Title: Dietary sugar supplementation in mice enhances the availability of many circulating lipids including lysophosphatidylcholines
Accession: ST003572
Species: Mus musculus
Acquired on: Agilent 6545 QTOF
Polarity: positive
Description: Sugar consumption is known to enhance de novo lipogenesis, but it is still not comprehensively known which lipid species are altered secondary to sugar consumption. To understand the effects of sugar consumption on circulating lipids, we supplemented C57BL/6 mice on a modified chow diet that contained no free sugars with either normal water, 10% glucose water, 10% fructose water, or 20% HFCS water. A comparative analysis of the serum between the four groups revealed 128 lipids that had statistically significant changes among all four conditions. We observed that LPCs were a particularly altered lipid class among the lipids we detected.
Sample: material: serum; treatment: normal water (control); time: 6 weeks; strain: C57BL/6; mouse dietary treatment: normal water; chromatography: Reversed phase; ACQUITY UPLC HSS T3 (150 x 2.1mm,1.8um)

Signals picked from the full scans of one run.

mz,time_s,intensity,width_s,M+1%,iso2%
897.7,1356,3.7e3,5,63,-
996.8,1358,3.1e3,2,-,-
923.7,1359,1.3e4,5,62,16
918.8,1359,9.8e4,10,57,14
988.8,1359,1.9e4,10,62,-
1002.9,1359,5.8e3,11,71,22
1064.9,1359,1.9e3,6,70,-
999.7,1359,1.9e3,5,67,30
994.8,1360,1.4e4,5,94,-
968.8,1363,3.0e5,7,68,19
1038.9,1363,3.9e4,7,66,18
973.7,1363,2.8e4,8,61,16
989.7,1363,2.2e3,9,-,-
1052.9,1364,1.0e4,7,74,24
965.8,1364,2.2e3,2,-,-
899.7,1367,3.6e3,6,69,-
1020.8,1367,2.6e3,5,-,-
1015.9,1368,1.5e4,3,35,-
949.7,1369,2.0e4,10,57,15
944.8,1370,1.5e5,9,64,16
1014.9,1370,2.5e4,9,-,-
1028.9,1370,7.5e3,10,70,22
968.8,1372,2.2e4,4,-,-
873.7,1372,2.0e3,10,49,21
868.7,1372,1.3e4,6,53,-
1064.9,1372,1.2e4,4,73,25
999.7,1372,9.3e3,5,8,22
938.8,1372,3.7e3,8,70,-
994.8,1373,1.3e5,4,66,17
970.8,1373,2.0e4,5,65,-
1000.7,1373,6.3e3,5,32,-
1078.9,1373,3.6e3,5,83,-
1040.9,1373,3.1e3,7,-,-
1021.8,1373,2.0e3,11,67,-
906.8,1376,1.9e3,10,63,22
991.9,1379,9.9e3,2,30,-
965.8,1380,2.6e4,2,-,-
978.8,1380,1.1e4,2,-,-
899.7,1380,1.7e4,5,56,-
894.8,1381,2.5e5,5,59,-
964.8,1381,4.6e4,5,-,-
944.8,1381,2.2e4,2,-,-
978.9,1381,1.3e4,3,62,18
914.8,1382,4.8e3,7,70,19
844.7,1382,1.5e4,7,51,14
996.8,1382,1.0e4,4,86,-
970.8,1383,1.3e5,4,61,17
1040.9,1383,1.2e4,5,71,27
975.7,1383,6.8e3,5,67,24
1054.9,1384,3.6e3,5,70,-
980.9,1385,5.4e3,2,-,-
875.7,1386,7.4e3,5,57,17
967.9,1386,1.4e4,2,34,-
908.8,1387,4.3e3,2,-,-
870.8,1387,1.4e5,8,55,12
940.8,1387,3.3e4,8,57,16
954.8,1387,8.7e3,5,62,18
896.8,1388,1.4e5,5,56,13
966.9,1388,2.7e4,6,-,-
980.9,1388,7.5e3,5,66,20
952.7,1388,2.6e3,2,26,-
925.7,1389,2.6e4,7,3,2
926.7,1389,1.4e4,7,4,-
908.8,1389,5.9e3,4,59,-
970.8,1389,5.6e3,3,-,-
941.7,1389,2.1e3,7,65,-
920.8,1389,7.1e5,5,62,20
990.9,1389,1.3e5,5,65,18
1004.9,1389,3.2e4,5,66,19
976.8,1389,2.1e3,5,69,-
946.8,1391,2.8e5,5,69,19
1016.9,1391,3.4e4,5,64,20
1030.9,1391,8.8e3,5,70,23
996.8,1391,2.0e3,2,-,-
951.7,1392,1.1e4,7,64,19
973.8,1392,7.4e3,7,40,-
858.8,1394,3.9e3,6,55,16
928.8,1394,1.9e3,5,55,-
884.8,1396,1.9e3,8,70,25
980.9,1396,3.3e3,2,-,-
925.8,1398,4.1e3,2,-,-
820.7,1398,2.3e3,2,-,-
927.7,1399,1.2e4,6,61,16
1006.9,1399,9.1e3,6,63,22
992.9,1400,3.0e4,6,67,20
901.7,1400,1.4e4,6,52,-
896.8,1400,2.3e5,5,59,-
966.9,1400,4.1e4,5,62,-
924.8,1400,3.3e4,6,-,-
980.9,1400,1.1e4,5,67,-
934.8,1401,3.2e3,5,58,22
890.8,1401,2.7e3,5,70,27
820.7,1402,7.3e3,5,55,15
930.8,1402,8.1e3,5,56,17
851.7,1402,5.1e3,4,59,18
846.8,1403,1.2e5,4,52,10
916.8,1403,2.9e4,5,57,14
877.7,1405,2.3e4,6,49,14
898.8,1406,2.5e5,2,-,-
575.5,1406,2.6e3,5,45,-
